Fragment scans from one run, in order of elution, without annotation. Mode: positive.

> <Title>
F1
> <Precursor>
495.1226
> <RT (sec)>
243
# m/z	Intensity
113.0623	3
134.9411	7
202.1097	11
259.0561	100
259.1029	15
259.9766	5
260.0617	23
261.0688	18
275.8403	9
275.9229	10
281.1013	11
282.9665	10
315.0593	3
318.9645	7
341.2519	10
372.9280	8
394.8460	7
401.0239	11
401.0638	6

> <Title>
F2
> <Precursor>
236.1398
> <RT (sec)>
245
# m/z	Intensity
107.0840	27
108.9439	10
121.0525	21
136.0462	14
137.0556	15
138.0477	15
142.1232	100
149.0195	17
181.9732	18
182.9465	22

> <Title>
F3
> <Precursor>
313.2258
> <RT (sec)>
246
# m/z	Intensity
85.8731	29
105.0752	28
123.1175	23
129.1096	30
137.0556	25
145.0498	24
156.0817	22
168.0908	24
172.1170	30
184.1092	22
185.1169	52
186.1206	25
197.1294	35
198.1324	47
199.1309	21
200.9482	27
202.1067	28
212.1054	21
212.1405	65
227.1144	25
238.1617	29
254.1843	22
260.0516	24
268.2000	56
269.1998	33
271.0382	31
311.2025	23
313.2235	100

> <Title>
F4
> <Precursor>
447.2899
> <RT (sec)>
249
# m/z	Intensity
100.9463	14
131.0323	9
166.9316	7
182.8926	8
237.1506	11
238.0710	17
249.7675	12
264.1813	14
285.0729	18
300.0406	15
310.1816	14
329.1143	13
337.1389	8
341.2371	11
343.9042	12
372.9586	17
379.2464	13
444.1763	4
445.2928	11
447.2926	100

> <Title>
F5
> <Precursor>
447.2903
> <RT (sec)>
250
# m/z	Intensity
101.9486	11
102.0853	12
109.0996	11
112.9881	8
162.9922	13
165.1567	8
202.1038	9
227.9751	11
234.9456	11
239.1038	12
240.0002	9
242.9384	11
295.1784	12
302.8395	11
315.9817	11
331.3819	10
339.2433	10
341.2258	12
342.2450	10
359.2452	25
381.2760	9
389.8544	13
405.6523	10
410.2311	8
434.7215	13
443.6853	10
444.8180	8
447.2919	100

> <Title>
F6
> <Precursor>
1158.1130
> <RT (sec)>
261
# m/z	Intensity
120.8642	9
139.0034	8
159.0573	10
235.0860	8
236.9359	11
237.1082	100
238.0555	15
238.1091	9
239.0761	11
240.0373	9
473.9120	10
600.7031	11
637.6457	9
666.0555	8
684.6656	8
695.9874	8
698.6205	7
722.6713	8
729.8158	7
752.6666	7
813.9589	9
815.3109	10
827.5813	8
875.8290	7
922.0318	10
928.5767	6
944.0026	10
1114.9871	8

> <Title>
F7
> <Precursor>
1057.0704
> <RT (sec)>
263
# m/z	Intensity
132.9830	21
134.9458	23
135.0013	19
136.0749	100
137.0743	32
138.0501	19
236.1555	29
301.1277	20
328.7174	27
501.9105	19
540.9632	20
682.7563	17
714.7003	27
734.3995	24
736.3156	36
760.6498	21
767.7145	24
813.0854	19
825.8196	23
857.4319	21
860.8564	24
861.0024	17
865.8976	28
935.8275	19
943.9744	41
945.0257	17
1027.8682	23
1054.0747	21

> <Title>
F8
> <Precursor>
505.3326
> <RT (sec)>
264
# m/z	Intensity
136.0671	3
166.1534	3
180.0105	4
201.1092	3
205.0175	4
246.0415	3
250.1546	5
281.8526	4
283.0066	4
298.1578	4
301.0724	4
314.7872	4
316.1270	5
323.3517	4
353.9198	4
357.8548	3
367.7150	3
377.3650	4
389.8194	3
391.8104	6
417.1133	3
420.2288	3
421.5068	3
437.9939	4
439.9789	3
463.3219	4
470.8453	5
505.3351	100

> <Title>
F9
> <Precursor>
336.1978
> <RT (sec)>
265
# m/z	Intensity
91.0507	24
95.0866	26
105.1018	24
120.0843	23
128.0487	52
129.0522	48
129.0724	29
136.0253	29
138.1258	66
146.0583	100
147.8580	27
150.1276	25
152.1384	29
156.0420	61
156.0719	30
174.0469	27
187.0178	36
195.9464	25
200.0802	27
201.8833	23
217.0913	27
220.1106	25
223.1002	25
225.0645	28
266.1831	27
268.1331	32
277.1574	31
284.2020	31

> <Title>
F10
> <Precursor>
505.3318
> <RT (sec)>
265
# m/z	Intensity
139.0387	6
167.1322	6
173.2076	4
186.1287	4
190.9633	4
212.0880	5
223.9720	4
247.0164	6
262.9049	4
272.2355	4
273.1624	5
288.1188	7
289.1704	3
339.8816	4
340.8033	4
347.8500	5
352.8308	4
359.4000	6
410.8120	7
433.6765	6
436.1296	4
471.3721	4
489.7623	4
490.4673	4
497.9672	6
498.1271	4
500.2617	4
505.3342	100

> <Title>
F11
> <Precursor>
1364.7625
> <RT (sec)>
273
# m/z	Intensity
325.2262	12
377.0983	12
406.2702	11
442.0605	11
442.1545	14
455.1624	10
495.0669	12
571.6955	10
644.5756	14
666.2922	9
670.6046	9
679.7534	12
691.3643	12
693.2832	11
693.3706	66
694.1617	13
694.3723	100
694.5026	12
695.3773	20
695.7411	12
696.3967	14
904.0742	12
941.5287	12
948.8779	13
1036.0905	11
1072.4999	12
1107.5433	10
1175.9395	10

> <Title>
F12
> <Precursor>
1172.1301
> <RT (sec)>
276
# m/z	Intensity
107.9655	11
135.0035	8
151.0332	11
234.9641	10
251.1241	100
251.1692	9
251.1913	16
252.1267	23
252.9831	8
256.1269	10
295.1855	11
404.7672	7
506.0703	11
535.7860	9
610.7256	8
667.8189	6
726.8994	9
748.6807	11
769.2260	7
804.5378	6
820.7194	11
845.1782	16
849.5583	9
894.9944	8
918.6027	9
920.7817	7
943.9695	27
1002.5519	6

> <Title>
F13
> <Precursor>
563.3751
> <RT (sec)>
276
# m/z	Intensity
95.0478	13
247.9307	12
250.1892	16
283.0835	12
294.1366	6
312.3271	14
333.1817	10
344.1737	13
356.0685	13
368.0356	10
383.9899	13
384.8484	10
403.0711	14
428.4533	16
429.4633	7
436.3376	10
466.7297	12
466.9061	11
469.1624	14
475.3172	10
489.3353	5
494.9871	8
499.1584	9
523.0548	13
548.3998	14
560.4487	9
560.9059	4
563.3716	100

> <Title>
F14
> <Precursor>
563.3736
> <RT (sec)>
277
# m/z	Intensity
185.0064	4
250.1804	6
251.1188	4
290.8620	3
297.8554	5
303.8798	4
308.9106	4
311.9228	4
318.1794	4
318.3320	5
332.0819	5
332.2379	5
334.2617	3
361.6754	5
379.8514	3
385.6611	3
396.8378	4
415.1117	4
420.4818	4
436.7161	3
474.6927	5
482.2856	4
489.0933	5
518.7259	4
535.7999	3
543.3499	3
559.1256	4
563.3744	100

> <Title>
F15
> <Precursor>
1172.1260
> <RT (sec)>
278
# m/z	Intensity
98.1168	12
124.9685	16
135.1377	10
192.2363	10
226.9523	10
248.9064	13
250.1756	19
251.1236	100
252.1202	10
252.1734	12
253.1826	7
499.8080	14
523.7972	14
546.7559	13
653.7239	6
686.2608	8
788.9088	13
790.1224	8
796.6424	13
913.9758	10
917.6863	7
926.9285	10
943.4476	8
943.9753	14
944.0086	9
963.6188	15
989.3239	9
1068.4495	8

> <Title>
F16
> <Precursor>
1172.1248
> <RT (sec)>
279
# m/z	Intensity
120.9803	15
151.9102	14
187.1159	15
223.9364	17
250.1783	44
251.1243	100
252.1275	16
269.1412	18
327.9023	16
460.8063	19
644.8638	26
673.7680	12
757.8528	15
770.7009	16
782.0421	13
806.1987	17
811.7749	14
871.8995	19
880.8202	16
886.0854	14
905.9366	11
920.1903	13
926.6741	16
998.8626	10
999.7875	14
1005.1567	14
1153.0914	18
1158.8096	17

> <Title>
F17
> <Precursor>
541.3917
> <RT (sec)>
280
# m/z	Intensity
102.0211	70
115.0775	63
117.0878	75
149.0098	65
194.9641	65
250.9139	67
256.0251	67
258.9410	73
286.0349	70
288.1663	83
292.9091	67
301.9641	87
314.8571	65
319.9463	77
321.9217	67
341.9287	58
343.9338	70
371.9791	87
377.8872	85
395.4858	100
398.0282	68
414.9293	63
419.1646	62
429.5088	67
451.4884	78
458.4380	58
460.4859	68
473.3320	58

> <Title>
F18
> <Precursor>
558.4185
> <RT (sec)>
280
# m/z	Intensity
175.1331	84
177.9628	12
225.0398	88
243.1124	49
250.1672	100
252.1386	51
252.2050	67
266.1357	95
273.0672	95
288.9236	65
319.0498	93
329.2444	100
342.9195	33
382.6885	72
395.9224	51
396.9330	47
401.7775	60
409.8365	79
413.9811	33
440.2086	91
453.7835	33

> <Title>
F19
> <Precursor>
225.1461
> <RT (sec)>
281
# m/z	Intensity
105.0651	26
109.1042	26
111.0800	29
119.0875	31
123.1176	28
129.0780	22
133.1001	30
139.0387	28
140.0356	28
143.0714	22
149.0963	40
149.1127	32
156.0744	44
160.9154	28
166.9883	25
168.0728	46
171.1031	42
177.0941	81
179.0398	24
182.0914	26
182.9680	35
195.1003	43
203.0388	22
209.0699	24
209.1160	24
209.1851	29
222.8179	25
225.1447	100

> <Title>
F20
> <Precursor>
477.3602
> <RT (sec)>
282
# m/z	Intensity
135.0012	7
193.0374	15
198.1004	4
207.2407	2
218.8692	6
225.0099	8
230.8090	4
231.9686	5
249.0729	4
249.1106	4
249.2457	4
249.9312	8
250.1748	100
250.9769	4
251.1795	21
264.1846	6
269.1640	7
280.1244	7
282.1735	6
302.1751	7
313.2107	5
314.0003	5
315.7627	5
343.3287	4
352.8498	4
368.3604	8
378.0420	8
475.2781	5

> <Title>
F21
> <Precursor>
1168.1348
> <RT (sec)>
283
# m/z	Intensity
123.9737	15
154.0939	12
221.1542	22
237.7426	12
244.7912	11
247.1286	100
248.1306	44
248.1565	14
249.1137	15
250.1774	16
251.1261	18
251.2040	16
265.1399	16
379.2077	13
645.0710	12
725.1514	11
732.1950	12
766.6780	12
826.1970	13
834.4328	11
844.7503	12
849.9415	11
871.7467	12
874.0813	15
921.4888	12
935.1820	11
943.9901	35
944.1141	12

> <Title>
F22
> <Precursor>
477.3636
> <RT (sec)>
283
# m/z	Intensity
147.1038	17
175.0936	11
177.2095	11
185.0741	16
187.2112	19
200.0296	17
225.1503	21
233.1432	16
234.9214	9
238.1232	15
243.1404	12
243.8982	4
247.1385	7
250.1762	100
250.2876	20
251.1784	24
252.8439	4
253.0813	9
266.1455	10
268.1722	19
311.1500	16
324.8352	14
325.8404	13
328.0681	14
356.9405	16
380.8218	13
391.8616	14
435.2283	12

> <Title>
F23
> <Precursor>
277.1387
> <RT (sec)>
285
# m/z	Intensity
91.0545	100
107.0698	18
116.0082	43
118.0645	31
120.0800	36
123.1154	30
155.0144	42
157.0856	46
159.0047	41
162.9365	46
167.0794	47
176.0747	27
178.9200	48
198.9333	81
216.9418	34
217.9456	27
220.0575	41

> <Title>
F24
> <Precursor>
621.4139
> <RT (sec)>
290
# m/z	Intensity
118.9790	2
170.0450	2
171.8850	2
181.0457	2
258.0580	2
302.8436	2
312.8836	2
316.1947	2
326.3979	2
326.8475	2
345.0573	2
354.1450	2
356.0728	2
361.8651	4
368.8729	2
374.8488	2
380.8300	2
398.0922	2
428.9773	2
454.9083	3
477.2291	2
499.5060	2
505.3300	2
543.9816	2
555.2831	2
556.0338	2
572.4628	2
621.4174	100

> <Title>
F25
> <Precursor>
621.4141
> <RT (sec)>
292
# m/z	Intensity
154.9130	3
183.0705	3
257.0901	2
257.9716	3
286.9043	2
292.8651	3
298.9284	3
375.8590	2
384.7122	3
389.2659	4
408.1182	3
422.9223	2
450.9561	3
452.3646	2
513.2648	2
524.0483	2
546.3562	3
547.8646	2
549.4218	3
563.3605	3
565.1192	3
567.3452	3
579.2736	3
603.3950	2
616.9546	3
617.3947	3
617.4441	4
621.4140	100

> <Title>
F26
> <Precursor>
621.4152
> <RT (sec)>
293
# m/z	Intensity
111.0754	2
169.0809	2
273.1705	2
283.1375	3
294.7996	2
315.8656	2
330.9081	2
336.2920	2
351.2518	2
371.2408	2
376.8514	2
403.8152	2
405.8616	2
424.7663	2
425.4065	3
435.8186	2
454.8700	2
460.2003	2
472.8000	2
487.3200	2
510.3021	2
523.8206	2
545.3813	2
555.9305	2
565.3890	2
577.5648	2
591.0406	2
621.4169	100

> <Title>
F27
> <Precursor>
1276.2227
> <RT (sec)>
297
# m/z	Intensity
205.1288	31
293.1785	33
299.8238	32
317.3317	36
355.2281	33
356.2304	29
356.9107	36
412.1125	36
440.2175	38
585.6671	38
606.7535	31
629.3558	36
640.7314	35
705.8899	32
706.3130	31
723.5449	40
751.1845	47
773.0073	32
776.1260	32
782.7830	33
815.7499	30
882.8836	32
891.6581	30
942.3177	33
943.9874	100
950.6699	32
964.6888	37
1259.7233	44

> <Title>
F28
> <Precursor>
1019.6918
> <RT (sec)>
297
# m/z	Intensity
284.7777	1
320.7662	1
333.8366	1
336.9641	1
353.3103	1
355.0896	1
355.2223	62
356.2238	13
357.2238	3
365.1629	1
373.0784	1
373.1603	1
373.2332	100
374.2359	19
375.2406	4
441.2205	1
529.3152	1
685.4423	2
687.4700	2
689.4409	1

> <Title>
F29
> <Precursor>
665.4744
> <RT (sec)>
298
# m/z	Intensity
133.1053	7
135.1166	8
136.1184	10
145.0978	8
147.1148	14
159.1190	8
169.1094	7
173.1335	10
189.1692	7
213.1649	7
215.1413	13
223.1450	14
233.1501	8
241.1505	11
271.2035	10
279.2059	11
289.2110	14
297.2173	49
298.2255	17
299.2354	10
315.2309	43
316.2303	21
325.0366	7
333.1667	20
333.2409	100
334.2469	30
335.2445	11
500.5076	7

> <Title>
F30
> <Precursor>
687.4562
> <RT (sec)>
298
# m/z	Intensity
99.1012	19
182.9710	15
213.1449	15
283.3118	17
288.9139	16
309.0965	15
326.0888	15
352.2113	21
352.7382	19
355.2233	58
356.2260	27
357.7161	16
358.1869	17
365.9925	20
373.2328	100
374.2377	41
376.0522	20
379.2192	18
400.6978	17
481.6833	15
502.6562	17
503.2901	20
508.6667	16
537.2992	16
545.3522	15
546.3380	16
621.4174	22
685.0632	15

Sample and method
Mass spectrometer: maXis
Dose: 10 µM
Run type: standard
Extract: methanol
Study: NIH Pharmacologically Active Library
MassIVE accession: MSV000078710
